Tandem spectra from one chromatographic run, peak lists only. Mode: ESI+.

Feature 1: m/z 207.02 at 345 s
55.0187 = 264;
74.9383 = 23;
115.0216 = 35;
115.9645 = 999;
116.9725 = 259;
119.0166 = 20;
133.9748 = 449;
143.0163 = 353;
156.9908 = 76;
165.9916 = 104;
175.0431 = 28;
184.0017 = 252

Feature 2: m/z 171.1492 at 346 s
55.0551 = 99;
72.0452 = 614;
83.0863 = 153;
89.0716 = 633;
93.0530 = 14;
93.0581 = 29;
94.0615 = 25;
171.1494 = 999

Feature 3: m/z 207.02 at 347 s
55.0188 = 204;
115.0214 = 28;
115.9645 = 999;
116.9722 = 272;
129.9801 = 28;
133.9748 = 397;
143.0162 = 174;
156.9905 = 70;
165.9910 = 101;
184.0016 = 272

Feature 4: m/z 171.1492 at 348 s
55.0551 = 114;
69.0706 = 14;
72.0452 = 563;
83.0863 = 132;
89.0716 = 551;
94.0612 = 30;
100.1126 = 13;
171.1493 = 999

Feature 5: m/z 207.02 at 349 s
55.0187 = 207;
65.9578 = 25;
65.9615 = 119;
115.0216 = 68;
115.9644 = 999;
116.9723 = 250;
129.9801 = 26;
133.9747 = 477;
143.0163 = 247;
156.9910 = 67;
165.9911 = 123;
184.0018 = 267

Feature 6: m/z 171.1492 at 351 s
55.0551 = 92;
69.0707 = 31;
72.0452 = 532;
83.0862 = 152;
89.0716 = 579;
93.0531 = 16;
93.0583 = 15;
94.0611 = 31;
171.1494 = 999

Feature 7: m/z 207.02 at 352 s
55.0187 = 183;
115.0218 = 23;
115.9644 = 999;
116.9722 = 245;
133.9748 = 419;
143.0163 = 197;
156.9910 = 71;
165.9908 = 120;
184.0014 = 245

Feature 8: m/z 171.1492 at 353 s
55.0552 = 97;
69.0705 = 26;
72.0452 = 536;
83.0863 = 140;
89.0716 = 551;
92.0499 = 11;
93.0528 = 12;
93.0579 = 27;
94.0610 = 16;
100.1125 = 13;
171.1493 = 999

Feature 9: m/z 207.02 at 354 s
55.0188 = 172;
102.9569 = 23;
115.9644 = 999;
116.9722 = 236;
129.9791 = 25;
133.9748 = 508;
143.0162 = 242;
156.9910 = 72;
165.9911 = 108;
184.0016 = 289

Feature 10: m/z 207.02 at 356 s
55.0187 = 227;
84.9465 = 30;
102.9565 = 22;
115.0213 = 26;
115.9645 = 999;
116.9722 = 264;
133.9748 = 476;
143.0164 = 209;
156.9917 = 52;
165.9908 = 119;
184.0018 = 263

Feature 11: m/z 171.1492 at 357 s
55.0551 = 96;
69.0706 = 28;
72.0452 = 540;
83.0862 = 174;
89.0716 = 622;
93.0583 = 15;
94.0610 = 15;
100.1123 = 27;
171.1493 = 999

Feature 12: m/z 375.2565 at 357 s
55.0187 = 661;
57.0708 = 292;
67.0905 = 60;
67.0943 = 66;
71.0863 = 252;
85.1019 = 204;
89.0061 = 78;
115.0217 = 77;
143.0164 = 999;
161.0275 = 56;
175.0426 = 419;
193.0534 = 334;
343.2310 = 172;
375.2580 = 55

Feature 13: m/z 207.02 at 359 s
55.0187 = 152;
84.9463 = 25;
102.9567 = 22;
115.0215 = 27;
115.9645 = 999;
116.9724 = 207;
129.9802 = 28;
133.9748 = 495;
143.0163 = 217;
156.9910 = 81;
165.9912 = 92;
184.0017 = 282

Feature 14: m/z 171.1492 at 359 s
55.0551 = 89;
69.0705 = 28;
72.0452 = 593;
83.0862 = 150;
89.0716 = 608;
93.0579 = 17;
94.0611 = 29;
100.1126 = 15;
171.1493 = 999

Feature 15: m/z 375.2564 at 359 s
55.0187 = 604;
57.0034 = 32;
57.0708 = 327;
65.9617 = 242;
71.0863 = 247;
85.1019 = 115;
89.0062 = 161;
115.0215 = 172;
143.0163 = 999;
175.0427 = 444;
193.0526 = 407;
343.2303 = 149;
364.3847 = 29;
375.2558 = 49

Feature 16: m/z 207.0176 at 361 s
55.0187 = 168;
115.0215 = 33;
115.9644 = 999;
116.9722 = 276;
129.9801 = 25;
133.9748 = 509;
138.9805 = 20;
143.0164 = 220;
156.9911 = 69;
165.9910 = 124;
184.0016 = 311

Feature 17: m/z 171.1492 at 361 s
55.0551 = 121;
65.9465 = 55;
69.0706 = 14;
72.0452 = 555;
83.0863 = 154;
89.0716 = 571;
92.0502 = 12;
93.0530 = 11;
94.0610 = 27;
100.1126 = 16;
171.1494 = 999

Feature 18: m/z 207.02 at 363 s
55.0187 = 196;
115.0216 = 22;
115.9645 = 999;
116.9723 = 271;
133.9749 = 497;
143.0165 = 201;
156.9907 = 104;
165.9908 = 97;
184.0015 = 301

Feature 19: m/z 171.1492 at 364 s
55.0551 = 123;
65.9487 = 59;
69.0706 = 13;
72.0452 = 541;
83.0862 = 128;
89.0716 = 571;
92.0500 = 12;
93.0530 = 12;
93.0581 = 27;
94.0611 = 29;
100.1127 = 16;
171.1493 = 999

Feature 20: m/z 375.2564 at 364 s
55.0187 = 535;
57.0709 = 199;
71.0865 = 153;
85.1019 = 117;
89.0062 = 136;
115.0220 = 167;
119.0166 = 30;
143.0163 = 999;
175.0424 = 398;
193.0530 = 360;
323.9453 = 25;
343.2312 = 173;
363.2758 = 23;
375.2560 = 73

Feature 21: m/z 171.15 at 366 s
55.0551 = 114;
69.0706 = 31;
72.0452 = 586;
83.0863 = 180;
89.0716 = 629;
93.0529 = 17;
93.0581 = 16;
94.0610 = 14;
100.1128 = 14;
147.9458 = 19;
171.1494 = 999

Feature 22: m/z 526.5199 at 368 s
57.0709 = 94;
70.0660 = 59;
71.0864 = 48;
81.0705 = 13;
85.1020 = 15;
88.0764 = 141;
95.0862 = 15;
102.0919 = 33;
255.2327 = 12;
270.2794 = 315;
283.2636 = 338;
283.2951 = 13;
298.3114 = 16;
526.5202 = 999

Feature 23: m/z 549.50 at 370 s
54.0309 = 57;
57.0709 = 219;
70.0661 = 225;
71.0866 = 63;
85.1020 = 77;
88.0766 = 203;
102.0925 = 81;
133.0349 = 67;
270.2793 = 936;
271.2833 = 999;
298.3141 = 56;
370.3017 = 518;
399.2969 = 222;
522.7954 = 54

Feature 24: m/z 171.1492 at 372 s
55.0552 = 98;
72.0452 = 610;
83.0863 = 172;
89.0716 = 650;
92.0499 = 18;
94.0611 = 19;
100.1123 = 31;
147.9455 = 15;
171.1494 = 999

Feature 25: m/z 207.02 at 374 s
55.0188 = 228;
81.0707 = 26;
115.0213 = 22;
115.9645 = 999;
116.9722 = 241;
133.9750 = 442;
143.0165 = 231;
156.9909 = 28;
165.9908 = 92;
184.0020 = 223

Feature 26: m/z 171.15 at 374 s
55.0551 = 99;
69.0708 = 13;
72.0452 = 561;
83.0863 = 154;
89.0716 = 605;
92.0499 = 14;
93.0531 = 13;
93.0582 = 25;
94.0613 = 35;
100.1127 = 36;
171.1494 = 999

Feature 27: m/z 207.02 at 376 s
55.0187 = 173;
115.0213 = 28;
115.9644 = 999;
116.9723 = 295;
119.0160 = 20;
133.9748 = 498;
143.0163 = 217;
156.9909 = 73;
165.9914 = 110;
184.0016 = 288;
207.0177 = 20

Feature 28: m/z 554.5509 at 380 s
57.0708 = 77;
69.0707 = 14;
70.0660 = 71;
71.0863 = 37;
85.1018 = 22;
88.0763 = 97;
95.0860 = 12;
102.0919 = 42;
270.2792 = 310;
283.2631 = 59;
288.2900 = 14;
298.3105 = 59;
311.2944 = 288;
554.5511 = 999

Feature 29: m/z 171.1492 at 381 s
55.0552 = 86;
66.0764 = 62;
69.0705 = 14;
72.0452 = 544;
83.0863 = 148;
89.0716 = 592;
92.0500 = 12;
93.0530 = 12;
93.0579 = 32;
94.0614 = 36;
100.1127 = 17;
171.1494 = 999

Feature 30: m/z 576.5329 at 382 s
56.0682 = 13;
70.0660 = 34;
76.0315 = 13;
88.0762 = 69;
240.8445 = 13;
270.2791 = 458;
298.3104 = 137;
307.8250 = 14;
565.0982 = 18;
576.5331 = 999

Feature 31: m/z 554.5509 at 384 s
57.0708 = 82;
69.0707 = 19;
70.0659 = 72;
71.0863 = 48;
85.1019 = 21;
88.0764 = 81;
95.0861 = 10;
102.0917 = 31;
270.2794 = 264;
283.2630 = 77;
288.2898 = 8;
298.3106 = 72;
311.2944 = 205;
554.5511 = 999

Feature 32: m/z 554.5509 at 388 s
55.0551 = 9;
57.0708 = 88;
69.0704 = 13;
70.0660 = 84;
71.0862 = 39;
88.0764 = 91;
95.0859 = 11;
102.0917 = 38;
270.2792 = 280;
283.2644 = 65;
288.2907 = 8;
298.3112 = 81;
311.2947 = 264;
554.5511 = 999

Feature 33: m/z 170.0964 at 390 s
92.0501 = 110;
93.0579 = 182;
128.9507 = 21;
146.9613 = 22;
153.0697 = 10;
170.0966 = 999

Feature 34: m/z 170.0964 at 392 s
65.0393 = 12;
92.0501 = 134;
93.0579 = 198;
128.9509 = 29;
146.9620 = 24;
153.0700 = 11;
170.0965 = 999

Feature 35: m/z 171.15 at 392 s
55.0551 = 99;
72.0452 = 555;
83.0862 = 151;
89.0716 = 592;
93.0529 = 18;
93.0582 = 17;
94.0610 = 43;
100.1128 = 67;
171.1494 = 999

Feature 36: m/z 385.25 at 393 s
57.0707 = 24;
59.9910 = 9;
71.0862 = 11;
77.0176 = 24;
84.9862 = 12;
102.0125 = 385;
118.9737 = 66;
160.9951 = 196;
273.1203 = 308;
385.2455 = 999

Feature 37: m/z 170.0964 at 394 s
65.0393 = 6;
92.0501 = 142;
93.0579 = 205;
128.9512 = 18;
146.9615 = 24;
153.0701 = 6;
170.0965 = 999

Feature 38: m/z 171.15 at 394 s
55.0551 = 103;
72.0452 = 576;
83.0863 = 147;
89.0716 = 542;
92.0498 = 13;
93.0528 = 16;
93.0579 = 38;
94.0612 = 50;
100.1128 = 75;
171.1493 = 999

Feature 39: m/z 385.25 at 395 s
59.9910 = 13;
67.0101 = 8;
71.0864 = 13;
84.9860 = 19;
85.9169 = 8;
102.0126 = 403;
118.9734 = 78;
160.9950 = 174;
273.1204 = 258;
385.2457 = 999

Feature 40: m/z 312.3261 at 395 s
57.0708 = 915;
71.0864 = 999;
85.1018 = 636;
99.1176 = 59;
115.0154 = 47;
271.2599 = 50;
312.3267 = 621

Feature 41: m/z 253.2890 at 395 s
57.0708 = 999;
67.0552 = 24;
71.0863 = 884;
85.1018 = 539;
184.8887 = 30

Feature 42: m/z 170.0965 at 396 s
65.0392 = 11;
92.0501 = 140;
93.0579 = 222;
128.9512 = 28;
146.9615 = 15;
153.0701 = 12;
170.0966 = 999

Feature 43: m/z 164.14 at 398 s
55.9350 = 5;
72.9379 = 92;
90.9483 = 58;
99.9485 = 7;
108.9587 = 7;
113.9641 = 191;
131.9745 = 127;
135.1046 = 78;
149.1200 = 50;
154.9906 = 8;
164.1435 = 999

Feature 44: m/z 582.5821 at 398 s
57.0706 = 94;
58.9923 = 17;
66.0906 = 156;
70.0659 = 83;
71.0864 = 26;
79.0075 = 18;
85.1019 = 22;
88.0763 = 122;
91.0445 = 18;
102.0921 = 24;
298.3105 = 347;
311.2944 = 314;
582.5827 = 999

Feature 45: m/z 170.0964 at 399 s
65.0393 = 12;
92.0501 = 125;
93.0578 = 203;
128.9507 = 24;
146.9609 = 18;
153.0699 = 11;
170.0965 = 999

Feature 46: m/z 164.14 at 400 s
72.9379 = 84;
90.9483 = 51;
113.9641 = 177;
131.9745 = 110;
135.1044 = 88;
145.9899 = 6;
149.1200 = 49;
154.9904 = 9;
164.1436 = 999

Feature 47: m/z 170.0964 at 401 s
65.0394 = 11;
92.0501 = 141;
93.0579 = 192;
128.9509 = 19;
146.9611 = 18;
153.0700 = 12;
170.0965 = 999

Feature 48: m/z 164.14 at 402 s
55.9352 = 7;
72.9379 = 114;
90.9483 = 53;
99.9488 = 7;
108.9585 = 9;
113.9640 = 253;
131.9744 = 136;
133.9535 = 6;
134.0968 = 5;
135.1045 = 97;
136.0617 = 6;
149.1203 = 43;
154.9901 = 18;
164.1435 = 999

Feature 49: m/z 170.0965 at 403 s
65.0393 = 8;
92.0501 = 138;
93.0579 = 217;
128.9511 = 24;
146.9614 = 18;
153.0701 = 15;
170.0965 = 999

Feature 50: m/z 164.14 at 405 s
55.9353 = 6;
72.9379 = 139;
90.9484 = 85;
99.9485 = 16;
108.9589 = 6;
113.9641 = 263;
131.9745 = 167;
135.1044 = 97;
145.9893 = 6;
148.1122 = 5;
149.1200 = 41;
154.9905 = 19;
164.1435 = 999

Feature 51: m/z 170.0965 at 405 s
65.0394 = 12;
92.0501 = 141;
93.0579 = 215;
128.9511 = 26;
146.9614 = 19;
153.0700 = 10;
170.0965 = 999

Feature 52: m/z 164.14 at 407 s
55.9352 = 8;
72.9379 = 135;
90.9483 = 79;
99.9484 = 15;
108.9584 = 15;
113.9641 = 256;
131.9745 = 171;
133.9533 = 6;
135.1044 = 94;
149.1201 = 43;
154.9904 = 17;
164.1436 = 999

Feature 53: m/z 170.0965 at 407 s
65.0394 = 9;
92.0501 = 133;
93.0579 = 200;
128.9509 = 27;
146.9613 = 24;
152.0624 = 6;
153.0704 = 10;
170.0965 = 999

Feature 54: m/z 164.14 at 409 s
55.9352 = 14;
72.9379 = 150;
90.9483 = 82;
99.9486 = 7;
108.9589 = 14;
113.9641 = 311;
131.9745 = 188;
133.9538 = 8;
135.1044 = 92;
149.1204 = 42;
154.9902 = 20;
164.1436 = 999

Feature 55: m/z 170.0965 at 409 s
65.0394 = 12;
92.0501 = 134;
93.0579 = 204;
128.9511 = 25;
146.9612 = 23;
153.0699 = 11;
170.0965 = 999

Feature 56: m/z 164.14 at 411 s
55.9352 = 7;
72.9379 = 135;
90.9483 = 71;
108.9585 = 7;
113.9641 = 292;
127.9796 = 7;
131.9744 = 197;
133.9537 = 7;
135.1043 = 89;
149.1198 = 42;
154.9903 = 16;
164.1435 = 999

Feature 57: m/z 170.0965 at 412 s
65.0392 = 12;
92.0501 = 138;
93.0578 = 210;
128.9510 = 30;
146.9614 = 29;
153.0702 = 10;
170.0965 = 999

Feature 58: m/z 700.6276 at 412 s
55.0187 = 999;
57.0706 = 67;
89.0060 = 471;
114.8379 = 49;
115.0215 = 354;
143.0162 = 765;
243.1433 = 61;
270.9994 = 63;
299.7383 = 56;
364.3334 = 54;
413.3094 = 96;
683.6022 = 939

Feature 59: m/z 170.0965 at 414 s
65.0393 = 9;
92.0501 = 123;
93.0579 = 204;
128.9511 = 31;
143.0856 = 5;
146.9615 = 29;
153.0700 = 11;
170.0965 = 999

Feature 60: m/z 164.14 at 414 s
55.9352 = 6;
72.9379 = 143;
90.9483 = 79;
99.9485 = 13;
108.9593 = 10;
113.9641 = 285;
131.9744 = 190;
133.9538 = 13;
135.1043 = 91;
145.9901 = 8;
149.1199 = 51;
154.9903 = 21;
164.1435 = 999

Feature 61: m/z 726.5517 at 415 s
55.0551 = 82;
65.8861 = 196;
65.8898 = 167;
67.0549 = 90;
69.0707 = 252;
79.0549 = 92;
81.0706 = 182;
91.0547 = 185;
95.0861 = 87;
107.0862 = 85;
252.2329 = 219;
276.2691 = 569;
546.4880 = 529;
708.5409 = 999

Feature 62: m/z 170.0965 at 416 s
55.9352 = 6;
65.0395 = 13;
92.0501 = 139;
93.0579 = 228;
128.9510 = 32;
146.9615 = 29;
153.0702 = 12;
170.0966 = 999

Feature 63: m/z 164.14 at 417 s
55.9352 = 6;
72.9379 = 118;
90.9483 = 71;
99.9484 = 7;
108.9585 = 10;
113.9641 = 236;
131.9744 = 162;
133.9534 = 10;
135.1043 = 77;
149.1198 = 45;
154.9905 = 12;
164.1435 = 999

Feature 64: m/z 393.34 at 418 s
149.0240 = 58;
150.0273 = 31;
236.1442 = 90;
250.1590 = 125;
251.1669 = 295;
322.2532 = 999;
393.3398 = 429

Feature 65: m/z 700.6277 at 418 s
55.0188 = 789;
73.0292 = 35;
89.0064 = 474;
115.0218 = 177;
119.0861 = 48;
143.0162 = 686;
337.8388 = 37;
413.3068 = 63;
683.6024 = 999

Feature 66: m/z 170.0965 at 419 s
55.9352 = 8;
65.0393 = 12;
92.0501 = 140;
93.0579 = 209;
128.9510 = 28;
146.9614 = 27;
153.0700 = 11;
170.0965 = 999

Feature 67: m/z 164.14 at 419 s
55.9352 = 7;
72.9379 = 137;
90.9484 = 57;
99.9487 = 6;
113.9641 = 242;
122.0714 = 6;
131.9745 = 147;
134.0963 = 6;
135.1044 = 81;
145.9899 = 5;
149.1203 = 38;
154.9903 = 15;
164.1436 = 999

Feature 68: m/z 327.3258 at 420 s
57.0343 = 36;
57.0708 = 902;
71.0863 = 999;
85.1019 = 564;
89.0604 = 22;
90.9773 = 114;
99.1172 = 44;
113.1329 = 21;
145.1224 = 473;
158.9634 = 23;
173.8206 = 21;
306.0534 = 20

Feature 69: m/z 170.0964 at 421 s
65.0395 = 12;
92.0501 = 147;
93.0579 = 229;
128.9510 = 24;
146.9614 = 23;
152.0622 = 6;
153.0700 = 14;
170.0965 = 999

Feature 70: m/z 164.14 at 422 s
55.9351 = 14;
72.9379 = 120;
90.9483 = 61;
99.9484 = 12;
108.9585 = 5;
113.9641 = 210;
131.9744 = 137;
135.1043 = 85;
149.1201 = 41;
154.9902 = 20;
164.1435 = 999

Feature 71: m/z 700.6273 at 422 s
55.0187 = 737;
73.0290 = 49;
89.0061 = 530;
115.0216 = 205;
143.0162 = 764;
247.0861 = 39;
362.3519 = 44;
413.3084 = 162;
683.5992 = 999

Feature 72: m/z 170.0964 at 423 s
65.0395 = 14;
88.9688 = 5;
92.0501 = 142;
93.0579 = 230;
128.9509 = 23;
146.9615 = 22;
153.0699 = 10;
170.0965 = 999

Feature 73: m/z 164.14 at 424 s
55.9352 = 7;
72.9379 = 112;
90.9483 = 55;
99.9485 = 11;
108.9588 = 6;
113.9640 = 237;
131.9744 = 149;
135.1044 = 90;
149.1199 = 49;
154.9902 = 18;
164.1435 = 999

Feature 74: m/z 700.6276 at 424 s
55.0188 = 765;
57.0708 = 42;
64.0370 = 42;
73.0292 = 67;
89.0063 = 500;
115.0216 = 279;
143.0165 = 713;
167.9359 = 39;
305.8962 = 37;
391.7115 = 39;
413.3079 = 175;
683.6010 = 999;
683.7031 = 38;
700.6177 = 41

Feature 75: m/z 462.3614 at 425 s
55.0187 = 816;
55.0432 = 22;
73.0291 = 31;
85.1022 = 26;
89.0064 = 199;
115.0215 = 246;
143.0163 = 999;
175.0423 = 298;
193.0532 = 125;
350.6971 = 29;
413.3079 = 182;
445.3345 = 838

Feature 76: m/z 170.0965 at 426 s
65.0394 = 12;
92.0501 = 132;
93.0579 = 210;
128.9512 = 22;
146.9614 = 15;
152.0623 = 5;
153.0701 = 13;
170.0965 = 999

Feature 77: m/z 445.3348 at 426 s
55.0187 = 680;
57.0708 = 31;
73.0293 = 22;
89.0062 = 133;
115.0216 = 175;
119.0166 = 31;
143.0163 = 999;
161.0269 = 24;
175.0425 = 311;
193.0531 = 170;
413.3087 = 278;
445.3352 = 157

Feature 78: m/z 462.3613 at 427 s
55.0187 = 812;
89.0062 = 151;
115.0215 = 202;
119.0167 = 27;
143.0163 = 999;
175.0426 = 249;
193.0527 = 99;
413.3073 = 213;
445.3348 = 778

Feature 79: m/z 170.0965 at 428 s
65.0393 = 12;
92.0501 = 124;
93.0579 = 199;
128.9511 = 18;
146.9613 = 20;
152.0621 = 5;
153.0699 = 14;
170.0965 = 999

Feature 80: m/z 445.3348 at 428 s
55.0188 = 714;
57.0707 = 21;
73.0291 = 22;
89.0062 = 119;
115.0217 = 200;
119.0164 = 31;
143.0163 = 999;
161.0271 = 23;
175.0425 = 285;
193.0532 = 157;
413.3084 = 217;
445.3355 = 145

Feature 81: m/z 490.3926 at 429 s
130.8919 = 52;
149.1003 = 43;
149.9964 = 52;
199.0988 = 48;
234.2844 = 42;
490.3925 = 999

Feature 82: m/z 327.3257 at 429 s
57.0343 = 52;
57.0708 = 852;
71.0863 = 643;
85.1019 = 339;
90.9772 = 133;
99.1172 = 49;
145.1225 = 999;
296.0293 = 22

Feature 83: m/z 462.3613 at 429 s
55.0187 = 761;
89.0062 = 148;
115.0216 = 187;
143.0163 = 999;
175.0422 = 214;
193.0526 = 109;
413.3088 = 195;
445.3349 = 748

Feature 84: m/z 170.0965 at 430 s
65.0394 = 11;
92.0501 = 134;
93.0579 = 208;
128.9509 = 17;
146.9613 = 19;
152.0622 = 6;
153.0703 = 9;
170.0966 = 999

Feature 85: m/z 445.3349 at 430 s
55.0187 = 775;
73.0291 = 28;
89.0062 = 144;
115.0216 = 208;
119.0166 = 32;
143.0163 = 999;
161.0270 = 24;
175.0425 = 325;
193.0531 = 187;
413.3086 = 289;
445.3347 = 162

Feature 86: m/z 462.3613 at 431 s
55.0187 = 712;
89.0062 = 163;
115.0218 = 183;
119.0165 = 27;
143.0163 = 922;
175.0425 = 254;
193.0530 = 162;
413.3092 = 294;
445.3349 = 999

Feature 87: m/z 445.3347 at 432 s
55.0187 = 747;
57.0705 = 24;
73.0291 = 22;
89.0062 = 160;
115.0215 = 193;
119.0161 = 35;
143.0163 = 999;
161.0267 = 29;
175.0425 = 347;
193.0530 = 211;
413.3083 = 275;
445.3349 = 170

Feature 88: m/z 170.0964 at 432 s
65.0393 = 9;
92.0501 = 118;
93.0579 = 193;
128.9510 = 18;
146.9615 = 17;
153.0697 = 13;
170.0965 = 999

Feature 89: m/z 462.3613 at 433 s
55.0187 = 834;
89.0061 = 141;
115.0217 = 170;
119.0164 = 27;
143.0163 = 999;
175.0423 = 216;
193.0533 = 141;
413.3080 = 216;
445.3347 = 864

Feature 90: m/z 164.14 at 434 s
72.9379 = 74;
90.9483 = 40;
113.9641 = 145;
131.9743 = 86;
135.1044 = 100;
149.1198 = 43;
154.9903 = 10;
164.1436 = 999

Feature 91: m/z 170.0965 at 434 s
65.0393 = 13;
92.0501 = 130;
93.0579 = 216;
128.9509 = 17;
146.9615 = 15;
153.0696 = 10;
170.0965 = 999

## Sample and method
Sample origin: Penicillium expansum
Mass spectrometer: Q Exactive Plus
Preparation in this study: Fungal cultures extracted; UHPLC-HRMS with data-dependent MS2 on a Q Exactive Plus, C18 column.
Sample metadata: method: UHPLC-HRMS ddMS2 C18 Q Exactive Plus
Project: environmental fungi dataset 01
